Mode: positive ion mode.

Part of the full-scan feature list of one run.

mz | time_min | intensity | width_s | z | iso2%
529.271 | 2.82 | 2.0e0 | 4 | - | -
113.966 | 2.82 | 5.6e1 | 23 | - | -
346.214 | 2.82 | 9.1e0 | 3 | - | -
233.153 | 2.83 | 4.8e1 | 4 | - | -
203.144 | 2.83 | 4.7e1 | 3 | - | -
112.958 | 2.83 | 9.1e0 | 9 | - | -
147.063 | 2.83 | 6.1e0 | 8 | - | -
157.129 | 2.83 | 4.1e0 | 3 | - | -
584.090 | 2.83 | 4.1e0 | 4 | - | -
415.235 | 2.83 | 3.0e0 | 4 | - | -
303.097 | 2.83 | 3.0e0 | 5 | - | -
102.014 | 2.86 | 5.1e0 | 4 | - | -
169.976 | 2.87 | 7.1e0 | 6 | - | -
107.066 | 2.87 | 3.0e0 | 6 | - | -
139.024 | 2.87 | 9.1e0 | 3 | - | -
126.969 | 2.88 | 5.1e0 | 5 | - | -
508.113 | 2.88 | 3.0e0 | 4 | - | -
114.078 | 2.89 | 1.0e1 | 7 | - | -
100.956 | 2.89 | 4.1e0 | 3 | - | -
688.935 | 2.89 | 2.0e0 | 4 | - | -
129.039 | 2.90 | 7.1e0 | 4 | - | -
243.146 | 2.92 | 3.7e1 | 2 | - | -
107.066 | 2.92 | 3.0e0 | 6 | - | -
151.949 | 2.93 | 2.0e0 | 4 | - | -
319.144 | 2.93 | 9.3e1 | 3 | - | -
342.219 | 2.93 | 4.1e1 | 4 | - | -
573.058 | 2.93 | 5.1e0 | 2 | - | -
186.964 | 2.95 | 2.6e1 | 5 | - | -
102.092 | 2.95 | 8.8e0 | 3 | - | -
115.958 | 2.96 | 7.1e0 | 5 | - | -
432.231 | 2.97 | 4.1e0 | 4 | - | -
126.960 | 2.98 | 6.1e0 | 5 | - | -
203.048 | 2.98 | 4.1e0 | 4 | - | -
147.938 | 2.98 | 3.0e0 | 5 | - | -
469.189 | 2.99 | 5.1e0 | 4 | - | -
195.936 | 2.99 | 2.0e0 | 5 | - | -
101.040 | 3.00 | 3.0e0 | 4 | - | -
147.938 | 3.00 | 3.0e0 | 5 | - | -
113.967 | 3.03 | 6.0e1 | 10 | - | -
130.972 | 3.03 | 5.9e1 | 10 | - | -
141.965 | 3.03 | 4.4e1 | 14 | - | -
109.027 | 3.03 | 4.1e0 | 4 | - | -
455.147 | 3.03 | 2.0e0 | 3 | - | -
171.135 | 3.04 | 3.0e0 | 5 | - | -
111.983 | 3.04 | 1.4e1 | 9 | - | -
115.079 | 3.04 | 4.3e0 | 5 | - | -
140.976 | 3.05 | 6.1e0 | 4 | - | -
125.972 | 3.05 | 4.1e0 | 8 | - | -
128.954 | 3.07 | 5.1e1 | 17 | - | -
147.051 | 3.08 | 1.2e1 | 4 | - | -
130.047 | 3.08 | 3.0e0 | 5 | - | -
154.994 | 3.09 | 7.1e0 | 3 | - | -
100.503 | 3.09 | 5.1e0 | 4 | - | -
169.972 | 3.11 | 9.1e0 | 3 | - | -
111.024 | 3.12 | 2.6e1 | 4 | - | -
145.926 | 3.12 | 7.1e0 | 5 | - | -
128.957 | 3.14 | 4.8e1 | 3 | - | -
115.975 | 3.14 | 7.5e0 | 3 | - | -
158.967 | 3.15 | 9.9e1 | 25 | - | -
141.961 | 3.15 | 4.6e1 | 12 | - | -
143.962 | 3.15 | 6.3e0 | 4 | - | -
110.017 | 3.15 | 9.1e0 | 3 | - | -
130.066 | 3.18 | 1.7e1 | 3 | - | -
172.061 | 3.18 | 3.0e0 | 3 | - | -
115.969 | 3.20 | 1.5e1 | 4 | - | -
111.022 | 3.23 | 2.5e1 | 4 | - | -
158.084 | 3.24 | 1.1e1 | 4 | - | -
115.067 | 3.25 | 5.1e0 | 4 | - | -
139.960 | 3.26 | 6.1e0 | 2 | - | -
149.053 | 3.26 | 4.1e0 | 5 | - | -
100.511 | 3.30 | 7.1e0 | 9 | - | -
186.958 | 3.31 | 2.9e1 | 4 | - | -
112.013 | 3.31 | 9.1e0 | 3 | - | -
114.979 | 3.32 | 9.2e0 | 4 | - | -
157.034 | 3.32 | 6.1e0 | 4 | - | -
130.970 | 3.33 | 4.7e1 | 6 | - | -
279.142 | 3.33 | 6.9e0 | 3 | - | -
141.960 | 3.34 | 4.0e1 | 4 | - | -
600.154 | 3.37 | 1.5e1 | 4 | - | -
113.966 | 3.37 | 6.0e1 | 23 | - | -
128.953 | 3.38 | 4.6e1 | 6 | - | -
114.088 | 3.38 | 9.2e0 | 3 | - | -
147.050 | 3.42 | 4.9e1 | 4 | - | -
147.045 | 3.43 | 3.8e1 | 4 | - | -
111.018 | 3.43 | 2.9e1 | 5 | - | -
112.969 | 3.43 | 1.4e1 | 5 | - | -
149.034 | 3.43 | 6.9e0 | 6 | - | -
102.086 | 3.44 | 7.1e0 | 5 | - | -
258.881 | 3.44 | 5.1e0 | 3 | - | -
139.025 | 3.45 | 9.1e0 | 5 | - | -
787.247 | 3.46 | 5.5e1 | 2 | - | -
157.038 | 3.46 | 9.1e0 | 4 | - | -
217.085 | 3.47 | 3.0e0 | 5 | - | -
130.969 | 3.48 | 5.8e1 | 16 | - | -
111.982 | 3.48 | 1.6e1 | 9 | - | -
154.983 | 3.48 | 8.9e0 | 4 | - | -
110.019 | 3.48 | 7.1e0 | 7 | - | -
102.094 | 3.50 | 9.0e0 | 4 | - | -
100.510 | 3.50 | 6.1e0 | 4 | - | -
116.076 | 3.50 | 5.1e0 | 5 | - | -
